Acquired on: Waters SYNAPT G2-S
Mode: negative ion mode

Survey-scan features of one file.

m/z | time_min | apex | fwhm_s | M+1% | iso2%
293.102 | 6.67 | 3.6e2 | 24 | - | -
237.113 | 6.67 | 2.8e2 | 33 | - | -
323.220 | 6.67 | 2.8e2 | 16 | - | -
534.875 | 6.67 | 2.8e2 | 23 | - | -
724.868 | 6.67 | 2.7e2 | 27 | - | -
154.947 | 6.69 | 9.0e2 | 134 | - | -
566.233 | 6.69 | 4.2e2 | 13 | - | -
636.245 | 6.69 | 3.8e2 | 6 | - | -
87.009 | 6.69 | 2.8e2 | 29 | - | -
569.276 | 6.69 | 2.6e2 | 11 | - | -
468.895 | 6.69 | 2.2e2 | 6 | - | -
566.239 | 6.71 | 6.7e2 | 14 | 38 | -
193.085 | 6.71 | 4.7e2 | 16 | - | -
178.933 | 6.71 | 4.1e2 | 31 | - | -
273.134 | 6.71 | 3.1e2 | 27 | - | -
512.852 | 6.71 | 3.1e2 | 44 | - | -
251.128 | 6.71 | 2.6e2 | 14 | - | -
195.065 | 6.71 | 2.3e2 | 26 | - | -
281.099 | 6.71 | 2.3e2 | 12 | - | -
307.076 | 6.71 | 2.3e2 | 13 | - | -
213.113 | 6.72 | 6.6e2 | 7 | - | -
546.245 | 6.72 | 4.0e2 | 28 | - | -
187.098 | 6.72 | 3.7e2 | 23 | - | -
113.989 | 6.72 | 3.0e2 | 48 | - | -
214.914 | 6.72 | 2.9e2 | 44 | - | -
604.251 | 6.72 | 2.9e2 | 21 | - | -
258.916 | 6.72 | 2.8e2 | 12 | - | -
199.098 | 6.72 | 2.8e2 | 22 | - | -
321.856 | 6.72 | 2.2e2 | 26 | - | -
253.108 | 6.72 | 2.1e2 | 9 | - | -
836.534 | 6.72 | 2.1e2 | 15 | - | -
273.062 | 6.74 | 8.4e2 | 24 | - | -
185.074 | 6.74 | 5.9e2 | 8 | - | -
257.081 | 6.74 | 4.5e2 | 6 | - | -
548.224 | 6.74 | 3.5e2 | 15 | - | -
295.609 | 6.74 | 3.4e2 | 27 | - | -
255.053 | 6.74 | 3.4e2 | 11 | - | -
251.091 | 6.74 | 3.0e2 | 9 | - | -
290.887 | 6.74 | 2.2e2 | 27 | - | -
596.240 | 6.76 | 4.4e2 | 5 | - | -
803.561 | 6.76 | 4.0e2 | 14 | - | -
277.107 | 6.76 | 3.7e2 | 39 | - | -
778.556 | 6.76 | 3.1e2 | 10 | - | -
179.107 | 6.76 | 2.3e2 | 20 | - | -
219.103 | 6.76 | 2.2e2 | 23 | - | -
728.848 | 6.76 | 2.2e2 | 29 | - | -
511.039 | 6.76 | 2.0e2 | 12 | - | -
306.919 | 6.78 | 4.2e2 | 44 | - | -
240.910 | 6.78 | 3.4e2 | 16 | - | -
351.145 | 6.78 | 2.8e2 | 44 | - | -
660.864 | 6.78 | 2.4e2 | 9 | - | -
407.850 | 6.78 | 2.3e2 | 6 | - | -
237.871 | 6.78 | 2.2e2 | 10 | - | -
213.015 | 6.78 | 2.2e2 | 7 | - | -
742.532 | 6.80 | 4.4e2 | 7 | - | -
826.556 | 6.80 | 4.2e2 | 21 | - | -
151.041 | 6.80 | 2.9e2 | 9 | - | -
227.090 | 6.80 | 2.5e2 | 21 | - | -
580.252 | 6.82 | 1.3e3 | 17 | - | -
261.113 | 6.82 | 4.4e2 | 21 | - | -
654.844 | 6.82 | 3.4e2 | 49 | - | -
606.264 | 6.82 | 3.3e2 | 14 | - | -
534.843 | 6.82 | 3.0e2 | 19 | - | -
159.103 | 6.82 | 2.9e2 | 6 | - | -
249.113 | 6.82 | 2.8e2 | 12 | - | -
351.251 | 6.82 | 2.1e2 | 16 | - | -
830.587 | 6.84 | 5.3e2 | 19 | - | -
718.852 | 6.84 | 2.9e2 | 15 | - | -
183.103 | 6.86 | 1.1e3 | 4 | - | -
139.113 | 6.86 | 5.8e2 | 4 | - | -
854.588 | 6.86 | 4.6e2 | 19 | - | -
650.867 | 6.86 | 3.6e2 | 24 | - | -
586.240 | 6.86 | 3.1e2 | 15 | - | -
121.030 | 6.86 | 2.7e2 | 18 | - | -
648.236 | 6.86 | 2.5e2 | 23 | - | -
235.134 | 6.86 | 2.3e2 | 15 | - | -
803.564 | 6.87 | 5.0e2 | 9 | - | -
636.247 | 6.87 | 3.9e2 | 6 | - | -
301.060 | 6.87 | 3.8e2 | 14 | - | -
164.928 | 6.87 | 3.4e2 | 21 | - | -
428.900 | 6.87 | 3.1e2 | 33 | - | -
214.049 | 6.87 | 2.6e2 | 13 | - | -
155.108 | 6.87 | 2.5e2 | 11 | - | -
267.122 | 6.87 | 2.2e2 | 7 | - | -
598.259 | 6.87 | 2.2e2 | 18 | - | -
265.144 | 6.89 | 5.3e2 | 16 | - | -
514.285 | 6.89 | 4.2e2 | 5 | - | -
297.134 | 6.89 | 3.4e2 | 59 | - | -
548.227 | 6.89 | 3.3e2 | 12 | - | -
191.108 | 6.89 | 3.1e2 | 35 | - | -
368.889 | 6.89 | 2.9e2 | 13 | - | -
311.110 | 6.89 | 2.6e2 | 7 | - | -
244.887 | 6.89 | 2.5e2 | 12 | - | -
248.081 | 6.89 | 2.1e2 | 7 | - | -
382.898 | 6.91 | 4.0e2 | 14 | - | -
301.130 | 6.91 | 3.1e2 | 12 | - | -
548.257 | 6.91 | 2.5e2 | 7 | - | -
855.593 | 6.91 | 2.4e2 | 23 | - | -
565.259 | 6.91 | 2.2e2 | 14 | - | -
323.219 | 6.91 | 2.1e2 | 18 | - | -
